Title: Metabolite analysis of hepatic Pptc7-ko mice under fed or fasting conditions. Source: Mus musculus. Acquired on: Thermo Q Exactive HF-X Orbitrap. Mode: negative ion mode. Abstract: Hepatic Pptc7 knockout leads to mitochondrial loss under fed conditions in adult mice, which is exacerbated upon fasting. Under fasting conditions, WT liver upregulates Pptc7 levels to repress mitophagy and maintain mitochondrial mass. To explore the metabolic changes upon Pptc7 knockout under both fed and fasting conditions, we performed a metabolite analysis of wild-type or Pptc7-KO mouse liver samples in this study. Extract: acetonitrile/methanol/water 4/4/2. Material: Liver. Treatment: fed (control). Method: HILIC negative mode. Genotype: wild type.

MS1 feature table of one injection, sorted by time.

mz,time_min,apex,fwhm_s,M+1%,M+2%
155.0377,19.94,6.2e5,3,-,-
88.9870,19.95,1.2e6,8,-,-
88.0393,19.96,1.9e6,20,-,-
74.0237,19.96,7.7e5,91,-,-
120.0373,20.02,9.2e5,8,-,-
172.9166,20.02,4.9e5,9,-,-
101.0234,20.03,2.3e6,17,-,-
88.0394,20.03,1.7e6,11,-,-
95.9791,20.03,1.2e6,54,-,-
99.0058,20.03,6.2e5,3,-,-
88.9870,20.06,1.2e6,7,-,-
155.1239,20.06,1.1e6,5,-,-
173.1022,20.06,7.9e5,5,-,-
141.1228,20.06,6.1e5,5,-,-
116.9714,20.08,4.9e5,153,-,-
99.0060,20.11,7.4e5,2,-,-
134.0462,20.12,2.2e6,31,-,-
140.9853,20.13,1.2e6,7,-,-
120.0373,20.13,9.0e5,14,-,-
88.9870,20.15,1.1e6,7,-,-
101.0234,20.17,2.0e6,11,-,-
155.1279,20.19,1.1e6,9,-,-
173.1068,20.19,7.3e5,4,-,-
141.1262,20.19,6.3e5,4,-,-
154.9671,20.27,6.0e5,5,-,-
136.9902,20.28,2.2e6,17,-,-
155.0376,20.31,6.1e5,8,-,-
140.9853,20.32,1.3e6,5,-,-
120.0373,20.33,9.5e5,6,-,-
103.0390,20.33,7.5e5,166,-,-
154.9651,20.33,7.4e5,5,-,-
172.9151,20.33,5.1e5,26,-,-
88.0394,20.36,1.4e6,5,-,-
88.9870,20.36,1.3e6,8,-,-
75.0077,20.36,6.2e5,216,-,-
76.9689,20.37,7.5e5,10,-,-
140.9853,20.40,1.1e6,4,-,-
88.9870,20.44,1.2e6,3,-,-
120.0373,20.46,6.7e5,4,-,-
88.9870,20.48,1.2e6,4,-,-
88.0393,20.50,1.4e6,5,-,-
99.0053,20.51,9.0e5,73,-,-
76.9689,20.53,6.8e5,3,-,-
155.1241,20.54,1.4e6,4,-,-
173.1024,20.54,9.7e5,4,-,-
141.1230,20.54,8.0e5,4,-,-
120.0373,20.56,8.0e5,12,-,-
140.9853,20.60,1.2e6,13,-,-
155.0378,20.62,6.3e5,5,-,-
90.0267,20.62,4.9e5,72,-,-
101.0234,20.64,2.3e6,8,-,-
88.9870,20.64,1.1e6,3,-,-
124.0064,20.64,5.2e5,30,-,-
154.8761,20.66,1.9e6,20,-,-
172.8100,20.66,1.3e6,20,-,-
140.9077,20.66,1.1e6,15,-,-
232.6945,20.66,6.7e5,16,-,-
146.8498,20.66,5.1e5,15,-,-
128.0343,20.68,6.8e5,18,-,-
120.0373,20.70,8.6e5,4,-,-
140.9854,20.72,1.3e6,3,-,-
101.0234,20.73,2.3e6,5,7,-
166.0170,20.73,6.1e5,19,-,-
88.9870,20.75,8.9e5,4,-,-
134.0463,20.76,3.3e6,19,6,-
88.0394,20.76,2.0e6,27,-,-
124.0394,20.76,5.6e5,118,-,-
155.0366,20.81,7.5e5,9,-,-
172.9991,20.81,4.8e5,9,-,-
101.0234,20.83,2.4e6,6,-,-
154.9661,20.83,7.3e5,12,-,-
172.9152,20.83,4.8e5,14,-,-
103.0390,20.84,8.0e5,70,-,-
76.9689,20.85,8.2e5,22,-,-
140.9853,20.86,1.2e6,6,-,-
136.9902,20.88,2.2e6,17,-,-
155.0375,20.98,5.5e5,6,-,-
154.8760,20.99,2.1e6,21,-,-
84.9501,20.99,1.2e6,56,-,-
140.9076,20.99,1.1e6,12,-,-
173.1024,20.99,8.7e5,16,-,-
114.9352,21.00,5.2e5,4,-,-
115.0390,21.03,5.8e5,175,-,-
114.9352,21.03,5.6e5,2,-,-
95.9791,21.04,1.2e6,42,-,-
120.0373,21.04,8.0e5,5,-,-
84.9501,21.06,1.3e6,6,-,-
120.0373,21.10,7.4e5,3,-,-
123.9010,21.10,6.4e5,14,-,-
114.9353,21.11,6.9e5,5,-,-
76.9689,21.12,8.4e5,21,-,-
154.9664,21.13,6.1e5,13,-,-
134.0462,21.14,1.4e6,7,-,-
123.9010,21.14,7.2e5,2,-,-
155.0375,21.14,5.5e5,5,-,-
116.0244,21.15,1.2e6,69,-,-
114.9352,21.15,8.5e5,3,-,-
155.1241,21.17,1.3e6,19,-,-
141.1230,21.17,8.2e5,14,-,-
120.0373,21.17,7.6e5,7,-,-
154.9642,21.17,5.5e5,11,-,-
134.0462,21.19,1.5e6,2,-,-
88.0393,21.24,1.3e6,12,-,-
140.9073,21.24,1.3e6,4,-,-
146.8494,21.24,6.3e5,4,-,-
124.0006,21.24,7.4e5,15,-,-
116.0244,21.26,1.2e6,6,-,-
120.0373,21.27,7.5e5,6,-,-
88.0394,21.29,1.3e6,104,6,-
167.9309,21.30,1.5e6,70,-,-
169.9280,21.31,5.1e5,61,-,-
76.9690,21.33,7.2e5,23,-,-
116.0244,21.36,1.3e6,5,-,-
101.0234,21.40,1.8e6,25,-,-
84.9501,21.41,1.4e6,19,-,-
124.0006,21.41,8.8e5,10,-,-
114.9353,21.44,1.1e6,15,-,-
84.9501,21.45,1.2e6,2,-,-
154.8757,21.49,1.2e6,11,-,-
140.9074,21.49,1.0e6,11,-,-
155.1280,21.49,5.4e5,5,-,-
172.8098,21.49,5.1e5,8,-,-
140.9854,21.50,7.5e5,4,-,-
155.1244,21.52,6.8e5,10,-,-
141.1232,21.52,5.2e5,10,-,-
84.9502,21.54,1.3e6,10,-,-
114.9353,21.54,1.1e6,14,-,-
120.0373,21.54,7.7e5,12,-,-
101.0234,21.55,1.9e6,37,-,-
140.9854,21.64,6.5e5,4,-,-
134.0463,21.65,1.7e6,53,-,-
128.0343,21.66,1.4e6,45,-,-
120.0373,21.67,6.5e5,3,-,-
114.9353,21.70,1.0e6,3,-,-
112.0506,21.70,8.0e5,30,9,-
120.0373,21.72,5.7e5,2,-,-
124.0006,21.73,1.1e6,6,-,-
84.9501,21.74,1.2e6,21,-,-
114.9353,21.78,9.6e5,5,-,-
120.0373,21.78,5.7e5,20,-,-
146.8498,21.80,7.3e5,15,-,-
96.0081,21.80,5.8e5,28,-,-
155.1240,21.80,5.6e5,13,-,-
141.1229,21.80,4.8e5,14,-,-
98.9480,21.89,9.8e5,6,-,-
96.0081,21.89,7.0e5,9,-,-
91.0291,21.93,1.3e6,158,-,-
100.9451,21.93,4.8e5,17,-,-
128.0343,21.95,1.7e6,18,-,-
91.0291,21.97,1.3e6,2,-,-
197.9626,21.97,1.1e6,14,-,-
194.9880,21.98,6.4e5,13,-,-
98.9480,22.00,1.3e6,18,-,-
114.9352,22.00,8.9e5,8,-,-
124.0006,22.01,1.9e6,18,-,-
93.0084,22.01,1.0e6,14,-,-
73.0284,22.01,2.7e6,37,-,-
135.9701,22.01,2.1e6,20,-,-
112.0506,22.01,9.6e5,18,-,-
91.0291,22.03,1.4e6,7,8,-
96.0081,22.03,7.5e5,25,-,-
101.0234,22.05,1.5e6,23,-,-
116.9275,22.05,8.5e5,6,-,-
160.9106,22.05,7.0e5,77,-,-
158.9109,22.05,6.9e5,79,-,-
76.9690,22.07,6.0e5,24,-,-
119.9460,22.08,1.0e6,58,-,-
140.9852,22.08,8.0e5,18,-,-
317.9019,22.08,7.5e5,5,-,-
84.9501,22.08,1.9e6,6,-,-
146.8497,22.08,7.1e5,11,-,-
147.0788,22.08,4.9e5,10,-,-
286.9120,22.10,1.3e6,15,-,-
91.0291,22.10,1.0e6,5,-,-
132.9534,22.10,5.9e5,13,-,-
208.9340,22.11,4.3e6,13,-,-
210.9312,22.11,1.7e6,12,-,-
174.9609,22.11,8.5e5,29,-,-
136.9902,22.12,2.4e6,16,-,-
128.0343,22.12,1.9e6,51,7,-
130.9563,22.12,1.3e6,18,-,-
472.8249,22.12,9.4e5,22,34,-
156.9433,22.12,7.3e5,16,-,-
288.9087,22.12,5.6e5,14,-,-
233.6922,22.12,4.8e5,11,-,-
142.0500,22.12,4.7e5,70,-,-
313.8976,22.13,3.9e6,21,12,-
174.9539,22.13,3.8e6,34,-,-
295.8872,22.13,2.7e6,20,18,-
448.8458,22.13,2.4e6,13,30,-
550.7691,22.13,1.8e6,11,39,-
76.9689,22.13,1.3e6,4,-,-
314.8946,22.13,1.2e6,21,-,-
512.7836,22.13,1.2e6,19,-,-
275.8792,22.13,1.0e6,16,-,-
454.8141,22.13,9.9e5,28,-,-
394.8470,22.13,8.3e5,14,-,-
437.8573,22.13,6.8e5,50,-,-
276.8764,22.13,6.0e5,24,-,-
628.7458,22.13,5.8e5,14,-,-
528.8123,22.13,5.3e5,12,29,-
593.7563,22.13,4.7e5,8,-,-
116.9276,22.14,4.0e6,5,-,-
452.8172,22.14,3.9e6,28,-,-
412.8245,22.14,3.6e6,13,35,-
508.8125,22.14,3.3e6,13,40,39
124.0064,22.14,2.6e6,7,-,-
490.8020,22.14,1.8e6,11,39,29
236.9179,22.14,1.0e6,23,-,-
486.8018,22.14,5.5e5,33,-,-
84.9501,22.15,2.7e6,4,-,-
336.8982,22.15,2.3e6,15,24,-
137.9855,22.15,1.3e6,45,-,-
432.8320,22.16,2.2e6,15,-,-
436.8573,22.17,3.0e6,47,-,-
496.8250,22.17,1.4e6,14,-,-
293.2216,22.17,7.7e5,10,-,-
269.2484,22.17,5.9e5,42,-,-
98.0237,22.17,5.8e5,68,-,-
552.7669,22.17,5.3e5,12,-,-
489.2773,22.17,4.8e5,32,-,-
294.8950,22.18,1.8e6,7,-,-
574.8030,22.18,1.6e6,21,-,-
196.9017,22.18,1.6e6,27,-,-
76.9690,22.18,1.1e6,11,-,-
296.8841,22.18,8.5e5,23,-,-
136.9351,22.18,6.1e5,21,-,-
590.7608,22.18,5.9e5,12,-,-
374.8624,22.18,5.9e5,13,-,-
333.8835,22.18,4.8e5,54,-,-
214.9135,22.19,1.2e6,27,-,-
414.8215,22.19,8.6e5,15,-,-
258.9208,22.19,5.3e5,14,-,-
269.2121,22.19,5.2e5,63,-,-
116.9275,22.20,3.9e6,4,-,-
155.9460,22.20,9.7e5,34,-,-
236.9254,22.20,5.8e5,20,-,-
74.0237,22.20,5.7e5,92,-,-
84.9501,22.20,3.1e6,5,-,-
134.0462,22.20,1.8e6,11,-,-
91.0291,22.20,1.0e6,5,-,-
295.8951,22.20,5.2e5,11,-,-
310.9988,22.20,5.2e5,12,-,-
115.0754,22.20,4.8e5,60,-,-
392.8506,22.21,3.7e6,36,25,-
135.9700,22.21,2.2e6,12,-,-
513.8381,22.21,1.5e6,35,-,-
452.8717,22.21,1.1e6,13,26,-
232.9870,22.21,1.0e6,18,-,-
632.7720,22.21,1.0e6,14,53,-
485.2824,22.21,9.2e5,54,-,-
429.1977,22.21,8.3e5,20,-,-
166.0171,22.21,8.2e5,48,-,-
235.9278,22.21,7.7e5,15,-,-
278.9302,22.21,7.6e5,21,-,-
650.7284,22.21,6.7e5,9,51,-
433.8320,22.21,6.0e5,11,-,-
234.9755,22.21,5.6e5,12,-,-
135.0191,22.21,5.6e5,71,-,-
335.9022,22.21,5.6e5,14,-,-
575.8030,22.21,5.1e5,6,-,-
470.8277,22.22,4.3e6,21,27,-
351.2206,22.22,2.3e6,33,18,-
514.8355,22.22,1.2e6,29,-,-
374.8397,22.22,9.2e5,38,-,-
457.2294,22.22,6.9e5,19,-,-
281.2483,22.23,1.8e6,49,-,-
199.1698,22.23,1.5e6,60,-,-
530.7942,22.23,5.9e5,14,42,-
116.9275,22.24,3.7e6,3,-,-
232.6942,22.24,3.4e6,19,-,-
310.5472,22.24,1.8e6,16,-,-
379.2520,22.24,1.8e6,42,-,-
233.1585,22.24,1.6e6,2,-,-
154.8759,22.24,1.6e6,20,-,-
292.5672,22.24,1.5e6,15,-,-
453.8168,22.24,1.4e6,13,-,-
233.1515,22.24,1.4e6,10,-,-
311.2629,22.24,9.3e5,9,-,-
450.8347,22.24,7.9e5,14,-,-
311.2521,22.24,7.6e5,10,-,-
293.2114,22.24,7.5e5,20,-,-
129.0911,22.24,5.9e5,52,-,-
292.6214,22.24,5.7e5,9,-,-
117.9277,22.24,5.6e5,46,-,-
256.8688,22.24,5.6e5,20,-,-
208.0723,22.24,5.4e5,55,-,-
513.7836,22.24,4.8e5,15,-,-
265.1476,22.24,4.7e5,41,-,-
227.2013,22.25,9.7e5,44,-,-
171.1382,22.26,5.4e5,44,-,-
87.0077,22.27,9.0e5,53,-,-
101.0598,22.28,1.6e6,21,-,-
171.1018,22.29,5.9e5,401,-,-
241.2170,22.29,5.0e5,44,-,-
155.1241,22.30,8.0e5,11,-,-
253.2171,22.30,5.6e5,48,-,-
84.9501,22.32,3.5e6,8,-,-
135.9700,22.32,2.5e6,11,-,-
91.0291,22.32,1.0e6,5,-,-
116.9275,22.33,3.6e6,3,-,-
93.0084,22.33,1.6e6,38,-,-
75.0077,22.33,7.0e5,57,-,-
129.0548,22.33,6.6e5,55,-,-
143.1068,22.33,5.3e5,56,-,-
106.9798,22.33,5.1e5,51,-,-
157.1225,22.36,7.6e5,50,-,-
116.9275,22.37,3.4e6,4,-,-
76.9690,22.37,9.2e5,31,-,-
73.0284,22.38,3.4e6,36,-,-
124.0006,22.38,2.9e6,20,-,-
126.9041,22.40,6.4e5,68,-,-
116.9275,22.41,3.2e6,4,-,-
134.0462,22.42,1.6e6,9,-,-
248.9730,22.46,1.9e6,56,-,-
279.2326,22.47,7.9e5,66,-,-
91.0291,22.49,1.1e6,10,-,-
315.8725,22.49,4.8e5,55,-,-
135.9700,22.50,2.4e6,5,-,-
85.0033,22.50,1.5e6,42,-,-
141.1233,22.50,5.3e5,4,-,-
392.9051,22.58,2.7e6,58,-,-
314.8731,22.58,2.2e6,56,-,-
332.8837,22.59,2.3e6,56,-,-
162.9815,22.59,1.6e6,67,-,-
254.9062,22.59,1.2e6,57,-,-
672.7642,22.59,5.5e5,40,-,-
310.5474,22.62,5.3e5,5,-,-
83.0240,22.63,5.3e5,55,-,-
408.8790,22.63,4.7e5,39,-,-
337.2358,22.64,1.2e6,44,-,-
365.2669,22.64,8.6e5,45,-,-
232.9865,22.65,4.9e5,7,-,-
91.0291,22.68,1.1e6,12,-,-
84.9501,22.69,3.3e6,17,-,-
136.9902,22.69,1.7e6,9,-,-
116.0244,22.69,1.7e6,87,-,-
134.0462,22.71,1.4e6,11,-,-
135.9700,22.72,2.5e6,12,-,-
116.9334,22.72,1.1e6,48,-,-
232.9892,22.75,5.2e5,9,-,-
119.9750,22.75,4.8e5,32,-,-
114.9353,22.76,2.5e6,51,-,-
136.9902,22.79,1.5e6,2,-,-
376.8904,22.79,9.9e5,56,-,-
374.9483,22.79,5.4e5,44,-,-
91.0291,22.79,1.1e6,13,-,-
594.7872,22.82,1.2e6,20,-,-
85.0033,22.84,1.4e6,5,-,-
124.0006,22.85,3.6e6,36,-,-
116.9275,22.85,2.7e6,4,-,-
101.0234,22.85,1.3e6,36,-,-
396.9305,22.88,1.5e6,20,-,-
516.8098,22.88,1.3e6,36,38,-
85.0033,22.88,1.3e6,7,-,-
232.6943,22.88,8.7e5,12,-,-
654.8080,22.88,7.1e5,20,-,-
146.9075,22.88,5.8e5,13,-,-
476.8505,22.88,5.7e5,9,-,-
135.9700,22.90,2.2e6,7,-,-
136.9902,22.90,1.4e6,10,-,-
475.8532,22.90,5.9e5,17,-,-
111.0190,22.90,5.4e5,123,-,-
336.9095,22.91,1.5e6,21,-,-
134.0462,22.91,1.4e6,9,-,-
456.8430,22.91,1.0e6,20,28,-
415.8870,22.91,4.7e5,24,-,-
116.9335,22.94,1.1e6,5,-,-
68.0131,22.94,8.9e5,93,-,-
102.0186,22.94,6.5e5,28,-,-
116.0244,22.95,1.5e6,3,-,-
171.0266,22.95,5.0e5,28,-,-
146.8497,22.96,8.5e5,12,-,-
154.8759,22.96,7.4e5,12,-,-
217.0025,22.98,5.3e5,14,-,-
254.9607,22.99,3.4e6,35,-,-
223.0196,22.99,3.2e6,36,-,-
116.9275,22.99,2.5e6,7,-,-
305.0229,22.99,2.2e6,22,-,-
474.8536,22.99,2.1e6,34,-,-
414.8868,22.99,2.0e6,33,-,-
116.0244,22.99,1.5e6,2,-,-
136.9903,22.99,1.4e6,2,-,-
316.9236,22.99,1.0e6,57,-,-
534.8203,22.99,8.8e5,39,-,-
396.8761,22.99,8.5e5,20,26,-
116.9714,22.99,7.2e5,51,-,-
276.9427,22.99,6.8e5,12,-,-
147.9620,22.99,6.0e5,29,-,-
387.0259,22.99,6.0e5,12,-,-
330.9016,22.99,5.9e5,35,-,-
141.1229,22.99,5.8e5,12,-,-
418.9131,22.99,5.7e5,13,-,-
336.9635,22.99,5.4e5,17,-,-
159.9644,22.99,5.4e5,37,-,-
233.1514,22.99,5.2e5,10,-,-
